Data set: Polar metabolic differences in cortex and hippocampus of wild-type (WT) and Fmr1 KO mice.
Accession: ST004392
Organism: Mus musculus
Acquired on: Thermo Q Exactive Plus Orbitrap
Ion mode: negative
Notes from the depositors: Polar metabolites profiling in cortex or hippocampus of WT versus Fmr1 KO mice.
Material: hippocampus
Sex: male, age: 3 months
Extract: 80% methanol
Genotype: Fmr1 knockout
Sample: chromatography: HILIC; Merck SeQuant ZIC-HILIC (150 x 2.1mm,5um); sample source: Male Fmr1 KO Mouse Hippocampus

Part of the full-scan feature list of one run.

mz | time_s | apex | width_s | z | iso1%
357.089 | 344 | 9.0e4 | 33 | 1 | 19
559.142 | 344 | 3.3e4 | 23 | - | -
268.071 | 345 | 2.6e5 | 20 | - | -
825.218 | 345 | 6.2e4 | 19 | - | -
803.237 | 345 | 5.9e4 | 14 | - | -
537.160 | 345 | 5.1e4 | 16 | - | -
396.116 | 347 | 1.2e5 | 22 | 1 | 17
182.048 | 347 | 4.1e4 | 13 | - | -
573.111 | 347 | 8.6e4 | 22 | - | -
267.054 | 347 | 5.0e4 | 23 | - | -
267.097 | 347 | 4.3e4 | 19 | - | -
266.933 | 347 | 3.2e4 | 15 | - | -
536.158 | 348 | 2.4e5 | 16 | - | -
847.200 | 348 | 8.0e4 | 22 | 1 | 38
826.221 | 348 | 3.7e4 | 10 | - | -
543.140 | 348 | 2.7e5 | 20 | 1 | 23
308.081 | 348 | 5.6e4 | 26 | - | -
290.059 | 348 | 4.8e4 | 34 | - | -
365.050 | 348 | 3.6e4 | 24 | - | -
639.129 | 348 | 3.3e4 | 23 | 1 | 24
121.028 | 350 | 2.9e5 | 33 | 1 | 10
129.038 | 350 | 1.7e5 | 13 | - | -
267.059 | 350 | 1.5e5 | 20 | 1 | 15
146.965 | 350 | 8.0e4 | 19 | - | -
331.073 | 350 | 7.7e4 | 17 | - | -
542.144 | 350 | 7.2e4 | 19 | - | -
190.073 | 350 | 5.0e4 | 17 | - | -
135.025 | 350 | 4.2e4 | 20 | - | -
135.036 | 350 | 4.2e4 | 9 | - | -
158.071 | 350 | 3.5e4 | 6 | - | -
110.023 | 350 | 3.2e4 | 33 | - | -
267.050 | 350 | 3.2e4 | 20 | - | -
352.051 | 350 | 1.5e5 | 18 | 1 | 13
418.098 | 350 | 5.6e4 | 30 | - | -
455.154 | 351 | 6.3e4 | 20 | - | -
176.056 | 351 | 3.8e4 | 26 | - | -
313.931 | 351 | 3.5e4 | 22 | - | -
112.050 | 352 | 3.3e5 | 6 | - | -
136.033 | 352 | 2.6e5 | 7 | - | -
235.953 | 352 | 4.7e4 | 23 | - | -
81.044 | 354 | 1.4e5 | 23 | - | -
253.050 | 354 | 1.3e5 | 18 | 1 | 7
208.028 | 354 | 9.2e4 | 17 | - | -
139.050 | 354 | 8.0e4 | 33 | - | -
116.049 | 354 | 7.4e4 | 17 | - | -
93.008 | 354 | 6.9e4 | 33 | - | -
114.018 | 354 | 6.8e4 | 13 | - | -
138.066 | 354 | 6.5e4 | 22 | - | -
134.071 | 354 | 5.8e4 | 20 | - | -
200.093 | 354 | 5.6e4 | 14 | - | -
99.019 | 354 | 5.6e4 | 20 | - | -
150.030 | 354 | 5.1e4 | 10 | - | -
162.957 | 354 | 5.0e4 | 62 | - | -
247.046 | 354 | 5.0e4 | 20 | - | -
152.046 | 354 | 4.4e4 | 6 | - | -
150.039 | 354 | 3.9e4 | 16 | - | -
94.003 | 354 | 3.2e4 | 9 | - | -
155.009 | 355 | 2.3e5 | 17 | - | -
449.025 | 355 | 1.0e5 | 30 | 1 | 21
579.119 | 355 | 6.8e4 | 29 | - | -
186.114 | 355 | 3.9e4 | 30 | - | -
527.002 | 355 | 3.6e4 | 28 | - | -
254.015 | 357 | 3.2e5 | 12 | - | -
236.005 | 357 | 8.8e4 | 13 | - | -
230.104 | 357 | 4.0e4 | 32 | - | -
130.050 | 357 | 3.6e4 | 42 | - | -
131.035 | 358 | 2.1e5 | 22 | - | -
90.008 | 358 | 1.9e5 | 26 | - | -
162.066 | 358 | 9.6e4 | 33 | - | -
172.062 | 358 | 8.0e4 | 20 | - | -
173.046 | 358 | 6.7e4 | 14 | - | -
453.103 | 358 | 6.4e4 | 10 | 1 | 23
213.089 | 358 | 5.8e4 | 17 | - | -
131.009 | 358 | 5.6e4 | 19 | - | -
133.040 | 358 | 5.5e4 | 23 | - | -
183.067 | 358 | 5.3e4 | 16 | - | -
100.039 | 358 | 5.1e4 | 69 | - | -
477.135 | 358 | 4.9e4 | 10 | - | -
119.024 | 358 | 4.4e4 | 23 | - | -
164.082 | 358 | 4.3e4 | 9 | - | -
119.060 | 358 | 4.1e4 | 32 | - | -
196.062 | 358 | 3.8e4 | 7 | - | -
158.071 | 358 | 3.6e4 | 10 | - | -
302.052 | 358 | 3.5e4 | 10 | - | -
148.051 | 360 | 2.2e5 | 17 | - | -
225.064 | 360 | 1.3e5 | 14 | 1 | 15
145.061 | 360 | 7.8e4 | 23 | - | -
95.024 | 360 | 7.3e4 | 23 | - | -
493.146 | 360 | 7.3e4 | 12 | - | -
169.061 | 360 | 7.0e4 | 23 | - | -
96.055 | 360 | 7.0e4 | 12 | - | -
146.035 | 360 | 6.6e4 | 17 | - | -
125.071 | 360 | 5.4e4 | 22 | - | -
108.055 | 360 | 5.2e4 | 6 | - | -
135.055 | 360 | 5.0e4 | 24 | - | -
111.055 | 360 | 4.8e4 | 9 | - | -
210.078 | 360 | 4.7e4 | 19 | - | -
212.094 | 360 | 4.2e4 | 16 | - | -
164.046 | 360 | 3.9e4 | 26 | - | -
123.019 | 360 | 3.7e4 | 19 | - | -
